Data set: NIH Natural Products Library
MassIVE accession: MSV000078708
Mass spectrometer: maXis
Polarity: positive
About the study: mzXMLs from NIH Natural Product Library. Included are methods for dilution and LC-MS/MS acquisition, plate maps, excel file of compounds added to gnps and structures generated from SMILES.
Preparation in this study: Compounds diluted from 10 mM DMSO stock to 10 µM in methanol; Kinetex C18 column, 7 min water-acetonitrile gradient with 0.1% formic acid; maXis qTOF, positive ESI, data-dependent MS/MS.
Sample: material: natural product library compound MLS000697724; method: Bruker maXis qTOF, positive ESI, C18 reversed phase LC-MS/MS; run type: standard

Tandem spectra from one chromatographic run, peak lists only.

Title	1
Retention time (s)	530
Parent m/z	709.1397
m/e  rel_int
147.120  504
151.971  455
158.983  504
226.946  643
260.881  554
267.086  504
290.208  475
311.286  445
319.035  524
328.741  465
440.151  485
471.147  504
495.265  712
608.373  554
663.444  702
695.344  732
706.497  554
707.473  999
END

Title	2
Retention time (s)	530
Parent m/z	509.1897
m/e  rel_int
136.007  283
155.065  504
158.973  338
215.059  267
217.081  307
229.131  275
243.025  338
279.110  385
290.130  338
367.807  299
371.149  614
372.167  346
372.813  291
374.375  315
481.262  299
506.340  559
507.250  275
507.324  999
END

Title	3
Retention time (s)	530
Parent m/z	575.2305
m/e  rel_int
129.987  377
184.895  428
214.243  469
217.917  459
236.985  418
256.209  388
352.178  449
365.361  377
371.154  438
456.446  408
463.303  999
474.345  377
476.745  367
507.282  459
517.440  418
534.364  428
572.394  418
573.392  551
END

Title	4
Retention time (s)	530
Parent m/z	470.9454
m/e  rel_int
116.054  999
128.145  346
158.966  354
172.114  936
174.103  322
179.976  330
184.895  401
190.960  378
197.973  378
208.071  393
208.080  322
208.089  425
217.098  385
354.219  370
368.330  315
395.153  307
469.317  307
469.384  645
END

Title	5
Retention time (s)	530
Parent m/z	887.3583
m/e  rel_int
107.965  495
158.970  438
205.059  409
216.129  419
226.958  571
241.078  409
265.946  466
265.969  419
302.867  438
374.150  419
422.158  428
444.299  476
470.944  428
495.172  419
674.505  438
775.522  999
821.597  609
885.629  713
END

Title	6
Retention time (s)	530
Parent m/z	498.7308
m/e  rel_int
95.085  252
128.140  390
128.155  390
133.990  398
139.011  398
158.963  999
159.159  341
184.887  333
184.977  357
185.890  325
217.078  406
217.122  292
345.232  292
371.170  325
388.452  276
399.263  260
399.724  300
496.816  414
END

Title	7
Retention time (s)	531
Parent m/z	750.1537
m/e  rel_int
315.056  19
387.208  29
487.182  20
521.223  16
631.425  25
632.428  18
653.318  64
654.318  25
655.315  25
693.351  271
694.352  100
695.349  124
696.352  36
709.382  999
710.383  420
711.381  522
712.382  178
713.384  24
END

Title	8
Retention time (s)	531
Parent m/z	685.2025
m/e  rel_int
133.101  551
147.116  758
185.882  563
241.088  540
249.042  551
261.129  551
269.010  804
271.019  999
297.283  643
325.076  608
359.085  643
362.923  551
493.177  563
533.772  608
569.870  632
593.674  586
682.429  655
683.422  884
END

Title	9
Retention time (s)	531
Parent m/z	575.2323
m/e  rel_int
123.044  378
168.808  462
168.994  437
197.977  420
329.262  369
351.180  487
371.179  563
372.166  369
398.163  454
408.133  386
463.306  999
464.307  663
475.426  395
496.746  437
530.375  361
537.305  428
540.849  638
573.434  588
END

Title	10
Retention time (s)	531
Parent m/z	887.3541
m/e  rel_int
129.988  605
158.963  756
185.077  525
226.959  848
228.073  505
265.962  615
284.020  494
304.193  565
448.185  494
663.416  999
664.414  777
711.364  575
719.467  646
775.539  858
776.532  656
884.606  787
885.522  938
885.665  706
END

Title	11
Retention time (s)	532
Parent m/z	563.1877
m/e  rel_int
107.053  469
134.999  398
156.950  408
158.966  683
185.882  347
193.054  459
279.154  438
284.269  469
298.348  459
314.152  387
327.354  408
357.153  438
413.280  387
499.313  805
556.189  377
559.508  489
561.303  561
561.401  999
END

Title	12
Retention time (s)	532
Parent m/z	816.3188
m/e  rel_int
158.966  764
252.888  764
265.146  750
321.868  638
325.043  666
419.225  666
430.931  750
438.279  777
482.259  625
553.456  791
604.446  819
705.447  722
757.574  680
813.651  999
813.702  764
814.082  666
814.491  791
814.574  972
END

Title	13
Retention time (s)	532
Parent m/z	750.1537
m/e  rel_int
315.057  17
331.143  17
387.208  36
487.183  20
521.224  21
631.424  25
653.317  41
654.320  24
655.316  20
693.349  220
694.352  95
695.350  104
696.351  42
709.381  999
710.383  428
711.380  436
712.383  180
713.383  23
END

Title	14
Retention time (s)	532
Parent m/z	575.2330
m/e  rel_int
155.083  331
191.134  282
216.915  289
223.095  324
226.953  448
351.164  331
352.179  469
371.153  448
463.299  999
464.004  310
464.313  351
466.468  317
531.507  338
571.397  338
573.312  400
573.399  489
573.430  482
573.540  379
END

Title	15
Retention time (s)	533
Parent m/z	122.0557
m/e  rel_int
96.918  93
104.052  80
104.133  144
106.030  147
106.064  608
106.088  77
106.106  48
106.122  58
107.073  999
107.125  51
107.928  42
108.073  131
END

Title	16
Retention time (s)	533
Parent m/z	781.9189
m/e  rel_int
107.068  681
118.122  681
123.088  608
137.842  652
216.929  739
218.103  753
226.950  999
256.244  681
265.995  695
271.168  681
299.073  666
358.045  637
372.181  768
386.349  739
466.696  710
481.293  608
700.957  681
779.526  854
END

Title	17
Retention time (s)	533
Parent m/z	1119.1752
m/e  rel_int
116.053  92
172.114  390
173.121  66
176.808  67
226.952  239
227.964  67
243.936  66
265.966  81
286.033  198
288.030  93
323.144  61
379.925  95
471.104  999
472.106  505
473.101  805
474.100  206
475.093  133
685.431  69
END

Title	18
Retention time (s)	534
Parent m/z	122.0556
m/e  rel_int
106.065  999
106.079  219
107.074  766
107.955  147
108.079  247
END

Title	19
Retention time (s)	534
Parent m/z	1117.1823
m/e  rel_int
98.858  77
116.054  117
128.143  167
172.115  506
173.118  112
197.965  85
286.035  106
288.035  156
349.148  81
361.124  77
362.157  87
377.110  81
435.836  79
471.106  999
472.105  388
473.099  931
474.112  121
475.102  91
END

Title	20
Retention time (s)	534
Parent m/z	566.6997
m/e  rel_int
105.083  191
135.001  191
155.075  187
156.943  183
158.965  508
226.953  999
227.955  166
237.111  212
241.041  166
299.197  171
307.307  183
317.044  200
335.065  212
335.178  204
476.245  191
508.803  200
563.372  820
564.377  341
END

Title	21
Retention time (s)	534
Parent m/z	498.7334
m/e  rel_int
104.989  194
158.968  999
168.004  262
184.890  231
226.949  200
229.023  237
231.012  244
269.068  319
277.149  231
290.293  231
323.165  231
355.113  269
361.332  425
386.364  231
442.074  225
455.332  306
495.282  269
496.314  237
END

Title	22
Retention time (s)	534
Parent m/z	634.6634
m/e  rel_int
129.989  329
151.179  171
156.145  184
158.963  381
209.020  250
213.966  219
223.095  188
226.951  999
265.962  184
310.322  193
326.328  175
495.441  180
544.389  184
564.384  171
587.428  188
631.354  188
631.473  219
632.505  425
END

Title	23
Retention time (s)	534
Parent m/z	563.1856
m/e  rel_int
109.099  347
127.036  291
135.013  354
175.123  312
184.885  291
216.917  283
226.950  999
260.091  305
267.262  468
282.275  262
294.680  468
309.341  276
333.057  333
385.168  312
396.845  347
560.520  340
561.394  581
561.508  319
END

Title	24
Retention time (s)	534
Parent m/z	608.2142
m/e  rel_int
180.080  413
255.228  508
266.979  482
281.056  413
282.285  413
283.255  964
301.028  637
310.315  457
317.057  586
334.073  474
336.060  491
434.246  500
522.246  491
539.450  422
564.276  732
565.277  999
605.427  525
606.410  629
END

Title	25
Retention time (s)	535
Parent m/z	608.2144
m/e  rel_int
122.050  385
237.096  373
255.232  602
265.964  409
316.062  367
317.044  957
319.031  343
333.067  518
334.813  319
335.067  999
506.213  343
563.262  385
564.106  319
564.281  325
565.263  945
566.285  367
604.560  325
605.410  379
END

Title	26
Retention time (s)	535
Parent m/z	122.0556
m/e  rel_int
106.065  999
107.074  880
108.077  191
118.066  223
120.086  212
END

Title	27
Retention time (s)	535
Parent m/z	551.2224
m/e  rel_int
95.093  641
174.132  867
199.090  999
282.268  829
283.249  811
296.301  811
298.351  773
299.362  697
329.236  999
372.897  735
380.371  792
413.242  735
481.253  659
507.277  829
519.489  867
524.249  773
548.857  867
549.368  735
END

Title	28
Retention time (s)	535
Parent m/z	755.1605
m/e  rel_int
331.140  19
335.059  21
387.206  19
488.186  22
489.178  35
639.284  17
655.312  41
656.321  32
694.350  60
695.346  187
696.349  100
697.353  34
709.377  30
710.381  346
711.379  999
712.380  578
713.384  139
714.376  36
END

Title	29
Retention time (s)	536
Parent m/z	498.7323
m/e  rel_int
145.812  298
149.058  336
158.964  999
172.118  317
176.205  183
184.890  355
226.953  634
229.011  192
229.098  240
285.013  423
298.915  394
348.175  307
381.288  394
386.971  365
435.919  346
458.370  432
490.193  115
496.239  346
END

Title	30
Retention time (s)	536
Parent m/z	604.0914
m/e  rel_int
122.105  155
129.994  141
269.094  169
273.076  155
299.023  423
315.056  697
317.051  215
333.064  999
334.066  158
335.072  181
523.226  169
563.269  827
564.269  460
565.266  576
566.265  147
581.318  169
601.467  372
602.465  164
END
